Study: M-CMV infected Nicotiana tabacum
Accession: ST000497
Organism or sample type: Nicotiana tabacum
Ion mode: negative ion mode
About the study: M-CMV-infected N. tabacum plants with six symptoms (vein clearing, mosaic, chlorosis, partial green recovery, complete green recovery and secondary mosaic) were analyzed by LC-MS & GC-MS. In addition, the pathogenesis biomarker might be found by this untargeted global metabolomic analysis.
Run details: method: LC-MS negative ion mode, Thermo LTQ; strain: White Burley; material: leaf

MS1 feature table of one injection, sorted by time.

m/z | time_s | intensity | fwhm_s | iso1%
810.6 | 352 | 3.6e3 | 6 | -
888.4 | 352 | 2.7e3 | 9 | -
654.8 | 352 | 2.7e3 | 11 | -
685.6 | 352 | 2.2e3 | 11 | -
754.7 | 352 | 2.0e3 | 3 | -
850.6 | 352 | 1.8e3 | 11 | -
965.7 | 352 | 1.4e3 | 4 | -
305.3 | 352 | 1.2e3 | 7 | -
567.6 | 352 | 9.4e2 | 4 | -
390.3 | 352 | 8.9e2 | 3 | -
805.3 | 353 | 4.9e3 | 5 | 61
655.6 | 353 | 4.5e3 | 5 | -
662.9 | 353 | 4.1e3 | 3 | -
658.5 | 353 | 3.0e3 | 3 | -
507.8 | 353 | 2.2e3 | 2 | -
539.5 | 353 | 2.0e3 | 3 | -
901.5 | 353 | 1.6e3 | 4 | -
505.6 | 353 | 1.6e3 | 5 | -
191.2 | 353 | 1.4e3 | 12 | -
611.9 | 353 | 1.2e3 | 3 | -
413.4 | 353 | 4.0e3 | 2 | -
787.7 | 353 | 3.2e3 | 5 | -
727.7 | 353 | 2.4e3 | 6 | -
955.4 | 353 | 1.8e3 | 5 | -
239.2 | 353 | 1.3e3 | 16 | -
578.8 | 353 | 1.2e3 | 6 | -
307.4 | 353 | 8.1e2 | 4 | -
389.2 | 354 | 3.5e3 | 10 | -
172.4 | 354 | 3.3e3 | 3 | -
596.6 | 354 | 2.5e3 | 7 | -
801.9 | 354 | 1.6e3 | 2 | -
953.0 | 354 | 1.5e3 | 3 | -
665.8 | 354 | 5.0e3 | 10 | -
909.6 | 354 | 3.4e3 | 3 | -
776.6 | 354 | 2.9e3 | 5 | -
443.5 | 354 | 2.0e3 | 4 | -
857.9 | 354 | 1.8e3 | 4 | -
412.6 | 354 | 1.6e3 | 7 | -
963.8 | 354 | 9.5e2 | 3 | -
694.9 | 355 | 3.2e3 | 3 | -
278.6 | 355 | 2.8e3 | 2 | -
607.7 | 355 | 2.5e3 | 13 | -
846.6 | 355 | 2.4e3 | 3 | -
676.8 | 355 | 2.0e3 | 12 | -
270.4 | 355 | 1.5e3 | 3 | -
625.4 | 355 | 1.4e3 | 4 | -
987.8 | 355 | 1.1e3 | 6 | -
395.9 | 355 | 3.2e3 | 3 | -
969.4 | 355 | 2.6e3 | 10 | 74
862.6 | 355 | 2.3e3 | 7 | -
604.8 | 355 | 2.2e3 | 5 | -
811.7 | 355 | 2.0e3 | 11 | -
295.4 | 355 | 1.9e3 | 16 | -
921.5 | 355 | 1.7e3 | 4 | -
597.7 | 355 | 1.6e3 | 7 | -
945.5 | 355 | 1.4e3 | 11 | -
928.3 | 355 | 9.5e2 | 4 | -
765.6 | 355 | 4.6e3 | 8 | -
828.6 | 355 | 3.9e3 | 2 | -
969.7 | 355 | 3.1e3 | 4 | 62
871.9 | 355 | 2.3e3 | 7 | -
421.4 | 355 | 2.3e3 | 5 | -
811.3 | 355 | 2.2e3 | 3 | -
585.7 | 355 | 2.1e3 | 4 | -
881.5 | 355 | 1.8e3 | 12 | -
944.8 | 355 | 1.6e3 | 5 | -
564.9 | 355 | 1.5e3 | 2 | -
98.0 | 355 | 1.2e3 | 5 | -
621.9 | 355 | 1.1e3 | 4 | -
890.7 | 355 | 9.0e2 | 3 | -
464.6 | 355 | 8.9e2 | 7 | -
373.0 | 356 | 5.5e3 | 6 | -
639.7 | 356 | 4.2e3 | 5 | -
806.8 | 356 | 3.1e3 | 8 | -
736.7 | 356 | 2.2e3 | 10 | -
535.6 | 356 | 1.2e3 | 3 | -
609.8 | 356 | 1.1e3 | 3 | -
627.6 | 356 | 4.0e3 | 4 | -
826.9 | 356 | 3.6e3 | 5 | -
555.5 | 356 | 2.6e3 | 7 | -
168.1 | 356 | 1.6e3 | 18 | -
315.5 | 356 | 1.6e3 | 6 | -
689.7 | 356 | 1.6e3 | 4 | -
577.8 | 356 | 1.5e3 | 4 | -
583.6 | 356 | 1.2e3 | 3 | -
214.2 | 356 | 7.7e2 | 2 | -
888.1 | 357 | 3.7e3 | 4 | -
732.8 | 357 | 3.6e3 | 9 | -
494.5 | 357 | 3.3e3 | 5 | -
849.5 | 357 | 2.7e3 | 5 | -
439.5 | 357 | 2.3e3 | 4 | -
581.5 | 357 | 2.3e3 | 6 | -
725.7 | 357 | 2.1e3 | 9 | 68
682.8 | 357 | 2.1e3 | 7 | -
856.9 | 357 | 2.0e3 | 9 | -
636.7 | 357 | 1.6e3 | 5 | -
678.8 | 357 | 1.5e3 | 5 | -
249.4 | 357 | 1.5e3 | 9 | -
286.5 | 357 | 1.4e3 | 2 | -
431.5 | 357 | 1.3e3 | 4 | -
887.4 | 357 | 4.3e3 | 9 | -
563.7 | 357 | 3.2e3 | 5 | -
701.6 | 357 | 2.7e3 | 4 | -
802.6 | 357 | 2.4e3 | 2 | -
608.9 | 357 | 1.7e3 | 5 | -
903.8 | 357 | 1.6e3 | 11 | -
188.1 | 357 | 1.2e3 | 4 | -
538.6 | 357 | 1.1e3 | 4 | -
215.2 | 357 | 1.0e3 | 11 | -
860.4 | 358 | 3.9e3 | 3 | -
595.0 | 358 | 2.4e3 | 7 | -
229.1 | 358 | 1.9e3 | 11 | -
169.2 | 358 | 1.6e3 | 7 | -
706.7 | 358 | 1.5e3 | 5 | -
350.7 | 358 | 1.4e3 | 3 | -
501.6 | 358 | 4.8e3 | 7 | 51
827.9 | 358 | 2.1e3 | 5 | -
539.5 | 358 | 1.9e3 | 3 | -
957.0 | 358 | 1.6e3 | 5 | -
493.5 | 358 | 1.5e3 | 11 | -
369.5 | 358 | 1.4e3 | 10 | -
534.8 | 358 | 1.3e3 | 7 | -
391.5 | 358 | 1.3e3 | 8 | -
899.6 | 358 | 1.3e3 | 3 | -
393.6 | 358 | 1.1e3 | 2 | -
307.4 | 358 | 1.1e3 | 5 | -
316.6 | 358 | 1.1e3 | 4 | -
629.5 | 358 | 1.0e3 | 4 | -
390.2 | 358 | 1.0e3 | 5 | -
313.5 | 358 | 1.0e3 | 5 | -
189.2 | 358 | 9.8e2 | 4 | -
895.3 | 358 | 9.6e2 | 6 | -
872.9 | 358 | 4.7e3 | 6 | -
172.4 | 358 | 3.2e3 | 3 | -
813.7 | 358 | 1.9e3 | 11 | -
633.5 | 358 | 1.8e3 | 5 | -
800.7 | 358 | 1.8e3 | 7 | -
609.5 | 358 | 1.4e3 | 6 | -
323.4 | 358 | 1.1e3 | 9 | -
778.5 | 359 | 5.1e3 | 18 | -
562.8 | 359 | 4.7e3 | 5 | -
595.5 | 359 | 3.4e3 | 5 | -
106.3 | 359 | 3.3e3 | 8 | -
847.5 | 359 | 3.0e3 | 5 | 85
853.7 | 359 | 2.2e3 | 5 | 68
769.6 | 359 | 2.2e3 | 5 | -
825.8 | 359 | 2.2e3 | 10 | -
944.5 | 359 | 1.9e3 | 3 | -
917.8 | 359 | 1.8e3 | 5 | 78
920.7 | 359 | 1.6e3 | 7 | -
933.5 | 359 | 1.5e3 | 3 | -
506.5 | 359 | 1.5e3 | 7 | -
677.6 | 359 | 1.3e3 | 7 | -
882.4 | 359 | 7.8e2 | 5 | -
400.3 | 359 | 4.8e3 | 3 | -
843.9 | 359 | 2.6e3 | 2 | -
796.8 | 359 | 2.4e3 | 5 | -
730.7 | 359 | 1.5e3 | 6 | -
846.2 | 359 | 1.5e3 | 4 | -
961.5 | 359 | 1.3e3 | 8 | -
585.4 | 359 | 1.3e3 | 4 | -
521.7 | 359 | 1.0e3 | 8 | -
478.7 | 359 | 9.5e2 | 6 | -
335.6 | 359 | 9.5e2 | 6 | -
587.7 | 359 | 9.3e2 | 7 | -
596.3 | 360 | 4.4e3 | 3 | 32
241.4 | 360 | 3.4e3 | 4 | -
315.2 | 360 | 3.3e3 | 5 | -
374.6 | 360 | 3.1e3 | 10 | -
927.7 | 360 | 2.3e3 | 6 | -
498.5 | 360 | 2.2e3 | 2 | -
621.0 | 360 | 2.2e3 | 3 | -
582.9 | 360 | 1.6e3 | 4 | -
278.5 | 360 | 1.6e3 | 5 | -
851.6 | 360 | 1.4e3 | 6 | -
259.2 | 360 | 8.7e2 | 4 | -
618.8 | 360 | 5.3e3 | 20 | -
740.9 | 360 | 4.6e3 | 3 | -
353.8 | 360 | 4.2e3 | 4 | -
816.8 | 360 | 3.9e3 | 3 | -
424.6 | 360 | 3.3e3 | 6 | -
836.7 | 360 | 2.8e3 | 9 | -
352.5 | 360 | 2.3e3 | 9 | -
870.7 | 360 | 1.8e3 | 16 | -
902.6 | 360 | 1.6e3 | 8 | -
635.5 | 360 | 1.5e3 | 6 | -
503.5 | 360 | 9.8e2 | 4 | -
983.6 | 360 | 9.7e2 | 2 | -
437.6 | 361 | 5.1e3 | 13 | 44
752.7 | 361 | 4.1e3 | 10 | -
955.4 | 361 | 4.1e3 | 4 | 90
667.0 | 361 | 3.8e3 | 4 | -
553.6 | 361 | 2.1e3 | 6 | -
134.2 | 361 | 2.1e3 | 6 | -
625.5 | 361 | 1.6e3 | 9 | -
756.5 | 361 | 1.6e3 | 7 | -
174.1 | 361 | 1.6e3 | 16 | -
554.7 | 361 | 1.4e3 | 4 | -
970.1 | 361 | 1.3e3 | 5 | -
233.2 | 361 | 1.1e3 | 4 | -
465.7 | 361 | 8.6e2 | 4 | -
844.4 | 361 | 1.8e3 | 2 | -
850.6 | 361 | 1.4e3 | 4 | -
223.2 | 361 | 1.2e3 | 9 | -
976.9 | 361 | 1.1e3 | 4 | -
950.0 | 361 | 1.0e3 | 5 | -
277.4 | 362 | 4.7e3 | 12 | -
619.7 | 362 | 3.7e3 | 24 | -
349.6 | 362 | 3.2e3 | 3 | -
461.6 | 362 | 2.7e3 | 5 | 45
428.8 | 362 | 1.8e3 | 8 | -
361.5 | 362 | 1.4e3 | 13 | -
314.7 | 362 | 1.1e3 | 4 | -
235.2 | 362 | 1.0e3 | 7 | -
727.6 | 362 | 9.3e2 | 6 | -
699.6 | 362 | 3.4e3 | 6 | 60
798.8 | 362 | 2.1e3 | 7 | -
892.7 | 362 | 1.4e3 | 5 | -
291.4 | 362 | 1.0e3 | 3 | -
823.6 | 363 | 2.8e3 | 13 | -
641.0 | 363 | 2.5e3 | 4 | -
953.9 | 363 | 2.2e3 | 4 | -
394.6 | 363 | 2.1e3 | 4 | -
929.5 | 363 | 2.1e3 | 5 | 92
968.5 | 363 | 2.1e3 | 14 | -
144.2 | 363 | 1.9e3 | 13 | -
784.7 | 363 | 1.6e3 | 8 | -
515.6 | 363 | 1.2e3 | 6 | -
621.8 | 363 | 1.1e3 | 4 | -
848.8 | 363 | 5.0e3 | 2 | -
799.7 | 363 | 3.4e3 | 4 | -
567.5 | 363 | 2.2e3 | 3 | -
523.6 | 363 | 1.6e3 | 19 | -
845.1 | 363 | 1.6e3 | 3 | -
852.6 | 363 | 1.5e3 | 4 | -
416.5 | 363 | 1.2e3 | 5 | -
890.7 | 363 | 1.1e3 | 3 | -
221.2 | 363 | 1.0e3 | 5 | -
191.2 | 363 | 8.9e2 | 9 | -
298.5 | 364 | 3.0e3 | 2 | -
757.7 | 364 | 2.9e3 | 5 | -
477.6 | 364 | 2.1e3 | 16 | -
181.1 | 364 | 1.9e3 | 3 | -
929.0 | 364 | 1.6e3 | 6 | -
885.3 | 364 | 1.3e3 | 3 | -
650.5 | 364 | 1.1e3 | 6 | -
553.1 | 364 | 9.8e2 | 3 | -
877.7 | 364 | 2.0e3 | 14 | -
415.2 | 364 | 1.8e3 | 5 | -
382.8 | 364 | 1.7e3 | 9 | -
954.8 | 364 | 1.7e3 | 8 | -
126.1 | 364 | 9.8e2 | 4 | -
389.0 | 364 | 3.5e3 | 11 | -
452.6 | 364 | 2.0e3 | 4 | -
901.8 | 364 | 1.9e3 | 4 | -
723.0 | 364 | 1.9e3 | 5 | -
364.5 | 364 | 1.6e3 | 4 | -
915.6 | 364 | 1.6e3 | 10 | -
951.4 | 364 | 1.6e3 | 7 | -
371.5 | 364 | 1.4e3 | 4 | -
368.5 | 364 | 1.2e3 | 8 | -
420.6 | 364 | 1.2e3 | 6 | -
264.5 | 364 | 1.0e3 | 3 | -
395.1 | 365 | 3.2e3 | 5 | -
803.6 | 365 | 2.7e3 | 12 | -
555.6 | 365 | 2.5e3 | 2 | -
794.7 | 365 | 2.1e3 | 25 | -
985.5 | 365 | 1.8e3 | 2 | -
625.1 | 365 | 1.6e3 | 4 | -
689.8 | 365 | 1.5e3 | 6 | -
201.2 | 365 | 1.1e3 | 15 | -
882.4 | 365 | 1.0e3 | 3 | -
387.4 | 365 | 7.4e2 | 8 | -
638.7 | 365 | 4.5e3 | 17 | -
967.5 | 365 | 3.8e3 | 7 | -
652.9 | 365 | 3.6e3 | 6 | -
656.6 | 365 | 2.1e3 | 4 | 57
239.2 | 365 | 1.9e3 | 11 | -
914.5 | 365 | 1.6e3 | 13 | -
684.7 | 365 | 1.5e3 | 17 | -
249.2 | 365 | 1.3e3 | 28 | -
585.6 | 365 | 1.3e3 | 5 | -
399.3 | 365 | 1.2e3 | 5 | -
688.8 | 365 | 1.1e3 | 7 | -
703.7 | 366 | 3.7e3 | 7 | 56
665.8 | 366 | 2.7e3 | 10 | -
887.5 | 366 | 2.6e3 | 10 | -
899.2 | 366 | 2.3e3 | 7 | -
388.6 | 366 | 2.0e3 | 3 | -
535.6 | 366 | 1.6e3 | 13 | -
958.3 | 366 | 1.5e3 | 6 | -
879.7 | 366 | 1.4e3 | 6 | -
956.9 | 366 | 1.4e3 | 9 | -
385.4 | 366 | 1.1e3 | 5 | -
827.6 | 366 | 1.0e3 | 3 | -
771.5 | 366 | 7.9e2 | 4 | -
911.3 | 366 | 2.4e3 | 3 | -
623.6 | 366 | 2.0e3 | 4 | -
125.0 | 366 | 1.7e3 | 51 | -
553.5 | 366 | 1.5e3 | 11 | -
527.7 | 366 | 1.1e3 | 4 | -
770.6 | 366 | 9.7e2 | 5 | -
922.0 | 367 | 2.7e3 | 4 | -
577.5 | 367 | 2.1e3 | 5 | 56
409.5 | 367 | 4.3e3 | 5 | 44
620.8 | 367 | 2.7e3 | 15 | -
356.6 | 367 | 2.3e3 | 7 | -
651.4 | 367 | 1.6e3 | 5 | -
676.8 | 367 | 1.5e3 | 8 | -
609.8 | 367 | 1.4e3 | 3 | -
965.6 | 367 | 1.4e3 | 10 | -
979.6 | 367 | 1.2e3 | 5 | -
431.4 | 367 | 1.1e3 | 10 | -
946.9 | 367 | 1.1e3 | 9 | -
849.3 | 367 | 1.1e3 | 5 | -
301.4 | 367 | 1.1e3 | 3 | -
961.6 | 367 | 1.0e3 | 4 | -
920.1 | 367 | 9.8e2 | 5 | -
604.9 | 367 | 8.4e2 | 5 | -
328.4 | 368 | 5.4e3 | 4 | -
367.5 | 368 | 4.2e3 | 3 | -
642.8 | 368 | 3.8e3 | 2 | -
900.0 | 368 | 1.9e3 | 9 | -
769.7 | 368 | 1.6e3 | 3 | -
853.8 | 368 | 1.6e3 | 4 | 59
977.0 | 368 | 1.4e3 | 8 | -
671.6 | 368 | 1.3e3 | 11 | -
599.4 | 368 | 1.3e3 | 11 | -
250.4 | 368 | 1.2e3 | 10 | -
802.8 | 368 | 1.1e3 | 4 | -
231.2 | 368 | 9.4e2 | 3 | -
142.1 | 368 | 8.2e2 | 3 | -
594.8 | 368 | 1.9e3 | 9 | -
675.5 | 368 | 1.8e3 | 4 | -
888.5 | 368 | 1.8e3 | 11 | -
917.6 | 368 | 1.6e3 | 3 | -
864.6 | 368 | 9.4e2 | 3 | -
214.2 | 368 | 8.7e2 | 2 | -
337.6 | 369 | 2.7e3 | 2 | -
439.5 | 369 | 2.0e3 | 2 | -
920.9 | 369 | 1.5e3 | 6 | -
903.3 | 369 | 1.2e3 | 5 | -
515.5 | 369 | 1.1e3 | 4 | -
132.1 | 369 | 1.0e3 | 7 | -
462.6 | 369 | 8.3e2 | 5 | -
872.9 | 369 | 5.4e3 | 8 | -
389.2 | 369 | 2.3e3 | 10 | -
869.4 | 369 | 1.9e3 | 5 | -
952.7 | 369 | 1.5e3 | 14 | -
271.4 | 369 | 1.4e3 | 12 | -
324.5 | 369 | 1.0e3 | 2 | -
496.6 | 369 | 9.8e2 | 5 | -
701.8 | 369 | 3.1e3 | 20 | -
773.0 | 369 | 2.1e3 | 3 | -
797.8 | 369 | 2.0e3 | 10 | -
857.5 | 369 | 1.9e3 | 2 | -
767.6 | 369 | 1.8e3 | 5 | -
474.5 | 369 | 1.6e3 | 7 | -
609.6 | 369 | 1.4e3 | 6 | -
429.3 | 369 | 1.3e3 | 8 | -
896.3 | 369 | 1.1e3 | 3 | -
300.6 | 369 | 9.7e2 | 2 | -
589.6 | 369 | 9.3e2 | 6 | -
726.7 | 369 | 9.3e2 | 8 | -
126.1 | 369 | 9.0e2 | 4 | -
731.0 | 370 | 2.2e3 | 4 | -
621.8 | 370 | 1.4e3 | 7 | -
583.6 | 370 | 1.3e3 | 8 | -
885.5 | 370 | 1.0e3 | 4 | -
541.6 | 370 | 7.3e2 | 2 | -
655.6 | 370 | 4.3e3 | 10 | -
632.8 | 370 | 2.3e3 | 13 | -
829.7 | 370 | 2.3e3 | 5 | -
670.7 | 370 | 1.9e3 | 8 | -
898.6 | 370 | 1.9e3 | 2 | -
182.2 | 370 | 1.8e3 | 4 | -
871.8 | 370 | 1.7e3 | 8 | -
823.3 | 370 | 1.5e3 | 6 | -
810.8 | 370 | 1.4e3 | 2 | -
886.6 | 370 | 1.3e3 | 9 | -
918.8 | 370 | 1.3e3 | 11 | -
650.9 | 370 | 1.1e3 | 5 | -
902.4 | 370 | 1.1e3 | 2 | -
866.7 | 370 | 1.0e3 | 6 | -
738.7 | 370 | 9.2e2 | 8 | -
959.7 | 370 | 8.3e2 | 6 | -
993.9 | 370 | 5.3e2 | 4 | -
681.7 | 371 | 5.0e3 | 9 | -
908.8 | 371 | 2.7e3 | 5 | -
552.6 | 371 | 2.1e3 | 7 | -
735.7 | 371 | 2.0e3 | 11 | -
740.7 | 371 | 1.7e3 | 7 | -
850.8 | 371 | 1.7e3 | 4 | -
862.7 | 371 | 1.6e3 | 8 | -
951.6 | 371 | 1.4e3 | 8 | -
855.6 | 371 | 1.3e3 | 3 | -
427.4 | 371 | 1.1e3 | 3 | -
569.6 | 371 | 1.1e3 | 6 | -
200.2 | 371 | 1.1e3 | 25 | -
622.7 | 371 | 1.1e3 | 3 | -
